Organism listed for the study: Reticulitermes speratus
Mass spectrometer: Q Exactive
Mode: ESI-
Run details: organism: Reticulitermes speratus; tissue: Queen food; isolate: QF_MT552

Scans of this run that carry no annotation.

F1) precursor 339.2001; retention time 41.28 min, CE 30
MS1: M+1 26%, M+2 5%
strong (>30%): 339.200
medium (5-30%): 91.573 91.578 183.011
weak (<5%): 52.343 56.127 69.392 70.865 110.700 114.784 120.009 121.517 137.346 189.367 208.487 238.472

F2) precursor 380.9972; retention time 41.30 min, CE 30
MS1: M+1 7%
strong (>30%): 68.392 91.576 101.023 184.649 222.456 253.699 260.891
medium (5-30%): 56.157 79.300 86.789 121.672

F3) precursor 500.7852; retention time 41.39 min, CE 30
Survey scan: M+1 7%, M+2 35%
strong (>30%): 102.947 146.937 190.929
medium (5-30%): 52.903 56.059 159.043 162.016 173.996 278.168 282.064

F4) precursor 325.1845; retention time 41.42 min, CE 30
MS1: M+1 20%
strong (>30%): 325.184
medium (5-30%): 183.011 261.890 279.856
weak (<5%): 67.038 84.011 105.856 311.813

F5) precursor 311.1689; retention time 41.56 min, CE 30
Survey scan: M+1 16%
strong (>30%): 311.169
medium (5-30%): 183.011
weak (<5%): 51.924 84.897 205.906 242.140

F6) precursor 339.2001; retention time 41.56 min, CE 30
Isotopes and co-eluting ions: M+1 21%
strong (>30%): 339.200
medium (5-30%): 146.937
weak (<5%): 56.013 102.947 129.076 136.908 183.011

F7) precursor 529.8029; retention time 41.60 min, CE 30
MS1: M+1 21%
strong (>30%): 91.573 146.937 154.451 170.251 222.042
medium (5-30%): 50.407 51.778 66.526 71.941 303.637

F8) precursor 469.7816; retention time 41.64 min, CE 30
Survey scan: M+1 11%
strong (>30%): 91.576
medium (5-30%): 62.598 66.641 102.214 119.663 144.995 147.272 267.802 341.962

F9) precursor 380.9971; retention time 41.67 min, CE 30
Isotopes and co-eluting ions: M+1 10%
strong (>30%): 91.574 120.310 130.991
medium (5-30%): 56.187 58.316 58.769 61.231 103.404

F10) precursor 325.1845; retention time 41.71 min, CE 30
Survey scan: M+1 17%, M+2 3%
strong (>30%): 325.184
medium (5-30%): 183.011 279.856
weak (<5%): 231.988

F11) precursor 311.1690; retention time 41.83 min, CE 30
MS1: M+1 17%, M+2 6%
strong (>30%): 311.169
medium (5-30%): 183.011
weak (<5%): 94.079 193.788

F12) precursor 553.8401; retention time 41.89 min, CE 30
strong (>30%): 91.575
medium (5-30%): 50.334 65.935 74.726 89.735 98.187 107.106

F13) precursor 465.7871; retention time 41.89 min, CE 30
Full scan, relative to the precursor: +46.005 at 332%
strong (>30%): 69.041 99.994 114.934 265.862 318.059

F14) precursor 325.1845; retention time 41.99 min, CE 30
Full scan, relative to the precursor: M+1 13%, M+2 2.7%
strong (>30%): 325.185
medium (5-30%): 183.012 279.857
weak (<5%): 65.937 65.972 75.914 142.996 261.893

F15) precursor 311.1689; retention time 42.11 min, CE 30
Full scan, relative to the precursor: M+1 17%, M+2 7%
strong (>30%): 311.169
medium (5-30%): 183.011
weak (<5%): 59.053 86.986 105.014 166.071 286.863

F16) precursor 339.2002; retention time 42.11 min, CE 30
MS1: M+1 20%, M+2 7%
strong (>30%): 339.200
medium (5-30%): 183.011
weak (<5%): 63.909 100.974 146.814 146.937 199.902

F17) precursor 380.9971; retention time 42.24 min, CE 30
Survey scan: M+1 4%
strong (>30%): 154.889 176.112 180.989 230.986 380.996

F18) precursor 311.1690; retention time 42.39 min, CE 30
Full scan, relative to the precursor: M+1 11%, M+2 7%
strong (>30%): 311.169
medium (5-30%): 183.011
weak (<5%): 196.897 237.822

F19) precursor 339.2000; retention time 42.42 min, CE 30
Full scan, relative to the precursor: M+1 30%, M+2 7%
strong (>30%): 339.199
medium (5-30%): 183.011
weak (<5%): 160.196 209.896

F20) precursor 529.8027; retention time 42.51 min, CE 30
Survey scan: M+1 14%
strong (>30%): 87.032 103.919 146.938 174.809 175.049 176.963 221.947 235.925 424.337 503.237
medium (5-30%): 76.051

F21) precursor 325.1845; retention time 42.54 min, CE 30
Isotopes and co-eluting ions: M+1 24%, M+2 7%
strong (>30%): 325.184
medium (5-30%): 183.011 279.857
weak (<5%): 94.013 122.897 156.180 228.962 275.100

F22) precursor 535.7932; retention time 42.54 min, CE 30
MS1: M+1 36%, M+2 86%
strong (>30%): 91.571 91.576 199.850
medium (5-30%): 57.817 63.611 73.317 113.798 121.410 143.136 143.785 152.689 171.244 203.551 262.845 296.553

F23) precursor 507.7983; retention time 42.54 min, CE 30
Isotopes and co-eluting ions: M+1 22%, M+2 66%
strong (>30%): 53.465 56.622 67.672 70.717 72.610 73.937 91.573 91.578 176.562 199.850 216.611 221.299 233.861 274.550

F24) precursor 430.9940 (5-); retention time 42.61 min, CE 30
strong (>30%): 167.569 232.266 306.865 437.644 447.104 553.010 1051.026 1461.506

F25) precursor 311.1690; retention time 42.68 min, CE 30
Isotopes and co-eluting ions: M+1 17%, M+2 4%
strong (>30%): 311.169
medium (5-30%): 91.575 183.011
weak (<5%): 72.653 105.468 109.211 134.033 144.355

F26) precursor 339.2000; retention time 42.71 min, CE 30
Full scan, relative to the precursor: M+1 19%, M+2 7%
strong (>30%): 339.200
medium (5-30%): 146.938 183.011
weak (<5%): 102.947 109.852 221.195 233.879 335.031

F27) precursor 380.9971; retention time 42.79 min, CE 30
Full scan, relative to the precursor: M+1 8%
strong (>30%): 50.975 66.086 92.973 230.986 266.086 270.298

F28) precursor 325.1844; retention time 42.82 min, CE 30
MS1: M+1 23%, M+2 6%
strong (>30%): 325.184
medium (5-30%): 183.011 279.855
weak (<5%): 53.959 59.986 61.890 84.919 114.997 204.171 261.890

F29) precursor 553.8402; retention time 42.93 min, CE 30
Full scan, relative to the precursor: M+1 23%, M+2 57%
strong (>30%): 67.091 81.933 93.053 99.889 164.914 178.006 278.068 353.814 378.949 380.070

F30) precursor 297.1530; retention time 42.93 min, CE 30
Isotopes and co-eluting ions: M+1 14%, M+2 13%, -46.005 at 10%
strong (>30%): 297.153
medium (5-30%): 94.994 144.990 183.010
weak (<5%): 57.032 77.048 114.040 274.187

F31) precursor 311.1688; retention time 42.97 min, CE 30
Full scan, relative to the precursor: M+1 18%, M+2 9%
strong (>30%): 311.169
medium (5-30%): 183.011
weak (<5%): 119.064 204.988 229.787

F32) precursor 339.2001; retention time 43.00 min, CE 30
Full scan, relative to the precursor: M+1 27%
strong (>30%): 339.200
medium (5-30%): 146.937
weak (<5%): 102.947 126.863 183.011 200.070 203.867 336.744

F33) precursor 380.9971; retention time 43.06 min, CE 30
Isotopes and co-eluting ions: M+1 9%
strong (>30%): 50.075 63.466 72.818 90.684 91.572 91.577 113.516 121.665 165.106 178.573 230.986

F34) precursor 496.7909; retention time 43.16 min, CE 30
strong (>30%): 61.987 91.573 91.579 146.937
medium (5-30%): 50.755 64.608 75.280 81.725 86.652 105.687 119.335 215.911 413.536

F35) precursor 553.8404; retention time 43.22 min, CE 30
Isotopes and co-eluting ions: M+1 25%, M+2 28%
strong (>30%): 72.050 72.054 159.125 162.933 190.904 202.928 231.931 249.158 300.022 356.295 356.790

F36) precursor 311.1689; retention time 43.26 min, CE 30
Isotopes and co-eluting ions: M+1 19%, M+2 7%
strong (>30%): 311.169
medium (5-30%): 183.011
weak (<5%): 56.947 103.919 122.161 229.934 246.073 246.185

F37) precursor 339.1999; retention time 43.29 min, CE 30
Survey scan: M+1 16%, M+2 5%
strong (>30%): 339.200
medium (5-30%): 183.011
weak (<5%): 146.938 159.895 186.067

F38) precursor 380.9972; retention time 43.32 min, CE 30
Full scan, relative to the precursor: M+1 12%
strong (>30%): 55.072 130.011 135.963 166.932 175.129 230.985 285.899

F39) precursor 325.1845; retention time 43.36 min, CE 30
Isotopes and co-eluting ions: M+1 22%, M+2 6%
strong (>30%): 325.184
medium (5-30%): 183.011 279.856
weak (<5%): 50.992 101.094 261.051

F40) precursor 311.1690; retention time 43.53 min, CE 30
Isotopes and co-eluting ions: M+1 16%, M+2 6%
strong (>30%): 311.168
medium (5-30%): 183.011
weak (<5%): 158.977 271.967

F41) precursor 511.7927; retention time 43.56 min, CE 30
strong (>30%): 56.633 56.636 64.536 91.573 91.578 93.175 96.701 132.859 171.637 179.088 403.139

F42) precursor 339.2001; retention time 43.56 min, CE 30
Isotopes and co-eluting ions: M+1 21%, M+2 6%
strong (>30%): 339.200
weak (<5%): 64.883 81.955 166.888 169.008 183.011

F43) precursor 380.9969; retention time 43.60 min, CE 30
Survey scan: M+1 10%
strong (>30%): 67.997 89.933 108.960 130.991 165.883 275.179

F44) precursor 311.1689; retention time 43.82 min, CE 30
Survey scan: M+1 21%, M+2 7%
strong (>30%): 311.169
medium (5-30%): 183.011
weak (<5%): 55.160 72.156 85.806 91.573 91.578 156.361 187.438

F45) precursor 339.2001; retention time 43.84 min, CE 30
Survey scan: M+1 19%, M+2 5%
strong (>30%): 339.200
medium (5-30%): 183.011
weak (<5%): 57.012 80.073 114.039 134.835 146.937 265.951 290.219

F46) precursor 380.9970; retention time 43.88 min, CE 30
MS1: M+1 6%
strong (>30%): 73.230 79.328 82.184 90.636 91.576 101.235 111.065 131.990 180.989 294.539 365.456
medium (5-30%): 122.479

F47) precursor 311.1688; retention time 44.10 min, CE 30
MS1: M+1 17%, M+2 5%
strong (>30%): 311.169
medium (5-30%): 183.012
weak (<5%): 56.052 239.888 258.231

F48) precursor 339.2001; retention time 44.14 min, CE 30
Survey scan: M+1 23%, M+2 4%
strong (>30%): 339.200
medium (5-30%): 183.011
weak (<5%): 103.918 146.938 217.829 303.940

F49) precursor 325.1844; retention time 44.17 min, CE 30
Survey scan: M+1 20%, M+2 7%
strong (>30%): 325.184
medium (5-30%): 183.011 279.857
weak (<5%): 55.058 94.068 102.120 181.897 208.262 226.759 257.962 261.892 311.102 320.810

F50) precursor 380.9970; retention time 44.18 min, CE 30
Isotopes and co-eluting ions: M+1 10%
strong (>30%): 91.572 91.577
medium (5-30%): 57.563 67.416 80.011 84.720 127.542 130.992 219.605

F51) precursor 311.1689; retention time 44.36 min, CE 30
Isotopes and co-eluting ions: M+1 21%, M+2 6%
strong (>30%): 311.169
medium (5-30%): 183.011
weak (<5%): 152.046

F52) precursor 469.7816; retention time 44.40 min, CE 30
strong (>30%): 51.024 117.992 193.860 283.802

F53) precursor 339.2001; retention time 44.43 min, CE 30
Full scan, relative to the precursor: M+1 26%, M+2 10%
strong (>30%): 339.200
medium (5-30%): 146.937 183.012
weak (<5%): 59.016 98.973 203.878

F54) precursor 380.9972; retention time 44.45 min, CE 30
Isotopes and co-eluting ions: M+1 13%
strong (>30%): 91.576 229.307
medium (5-30%): 50.491 50.802 50.856 52.694 69.232 70.463 78.046 80.515 81.793 91.339 110.688 137.605 304.517

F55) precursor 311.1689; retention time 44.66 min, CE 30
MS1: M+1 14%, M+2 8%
strong (>30%): 311.168
medium (5-30%): 183.011
weak (<5%): 50.057 144.053 229.834

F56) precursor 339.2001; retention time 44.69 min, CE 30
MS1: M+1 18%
strong (>30%): 339.200
medium (5-30%): 183.011
weak (<5%): 102.948 141.126 146.937 173.012 209.126 214.156

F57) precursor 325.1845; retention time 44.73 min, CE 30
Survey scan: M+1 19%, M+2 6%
strong (>30%): 325.184
medium (5-30%): 183.011 279.858
weak (<5%): 67.083 211.115 242.052 261.891

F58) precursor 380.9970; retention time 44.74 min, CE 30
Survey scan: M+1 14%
strong (>30%): 57.132 80.755 84.031 91.571 91.577 130.991 136.306 222.513
medium (5-30%): 71.295

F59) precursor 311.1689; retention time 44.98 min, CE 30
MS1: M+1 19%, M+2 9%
strong (>30%): 311.169
medium (5-30%): 183.011
weak (<5%): 84.021 177.806

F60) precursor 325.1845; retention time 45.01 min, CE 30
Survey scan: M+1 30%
strong (>30%): 325.184
medium (5-30%): 183.011 279.856
weak (<5%): 52.064 58.083 133.845

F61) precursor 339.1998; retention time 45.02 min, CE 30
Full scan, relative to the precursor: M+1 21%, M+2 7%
strong (>30%): 339.200
medium (5-30%): 183.012
weak (<5%): 77.109 102.859 102.947 141.166 146.937 202.942 218.930

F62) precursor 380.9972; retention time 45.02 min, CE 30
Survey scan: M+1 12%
strong (>30%): 59.080 128.893 130.992 224.139 281.943 312.707

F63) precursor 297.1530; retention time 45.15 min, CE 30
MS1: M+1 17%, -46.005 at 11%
strong (>30%): 297.153
medium (5-30%): 94.993 113.896 137.964 144.990 173.784 183.010 200.906

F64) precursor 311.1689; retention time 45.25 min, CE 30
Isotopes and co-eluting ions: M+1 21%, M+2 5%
strong (>30%): 311.169
medium (5-30%): 183.011
weak (<5%): 99.067 180.948

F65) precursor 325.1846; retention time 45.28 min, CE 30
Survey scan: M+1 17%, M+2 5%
strong (>30%): 325.185
medium (5-30%): 183.011 279.857
weak (<5%): 53.911 66.085 137.891 188.914 198.817 261.891 288.098

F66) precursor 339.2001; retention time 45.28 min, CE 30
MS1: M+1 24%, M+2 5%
strong (>30%): 339.199
medium (5-30%): 183.011
weak (<5%): 111.928 155.074

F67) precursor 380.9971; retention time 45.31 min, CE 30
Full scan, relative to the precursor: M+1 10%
strong (>30%): 91.576 112.978 180.988 294.552
medium (5-30%): 57.345 79.352 84.979 96.845

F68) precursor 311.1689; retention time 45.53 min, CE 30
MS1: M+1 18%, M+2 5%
strong (>30%): 311.169
medium (5-30%): 91.575 183.011
weak (<5%): 73.241 76.330 105.189 123.591 163.916 196.373 225.534 301.548

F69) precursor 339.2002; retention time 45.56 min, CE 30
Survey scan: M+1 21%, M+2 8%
strong (>30%): 339.200
medium (5-30%): 183.011
weak (<5%): 102.948 180.164 232.077 235.240 248.065

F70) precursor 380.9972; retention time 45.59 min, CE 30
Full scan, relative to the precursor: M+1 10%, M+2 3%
strong (>30%): 91.575 230.986 244.595 297.152
medium (5-30%): 58.948 60.804 105.339 116.589 163.433

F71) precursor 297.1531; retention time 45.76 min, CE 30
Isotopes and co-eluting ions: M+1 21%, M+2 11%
strong (>30%): 297.153
medium (5-30%): 94.994 123.022 141.115 144.990 183.011 190.019
weak (<5%): 99.023

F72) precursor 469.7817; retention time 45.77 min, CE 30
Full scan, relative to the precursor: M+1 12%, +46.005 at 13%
strong (>30%): 53.037 138.106 246.880 353.651

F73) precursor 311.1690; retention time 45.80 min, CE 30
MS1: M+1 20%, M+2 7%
strong (>30%): 311.169
medium (5-30%): 183.011
weak (<5%): 54.064 155.831 294.071

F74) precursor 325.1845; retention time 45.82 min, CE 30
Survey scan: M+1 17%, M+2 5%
strong (>30%): 325.184
medium (5-30%): 183.011 279.857
weak (<5%): 165.987 255.096 261.893
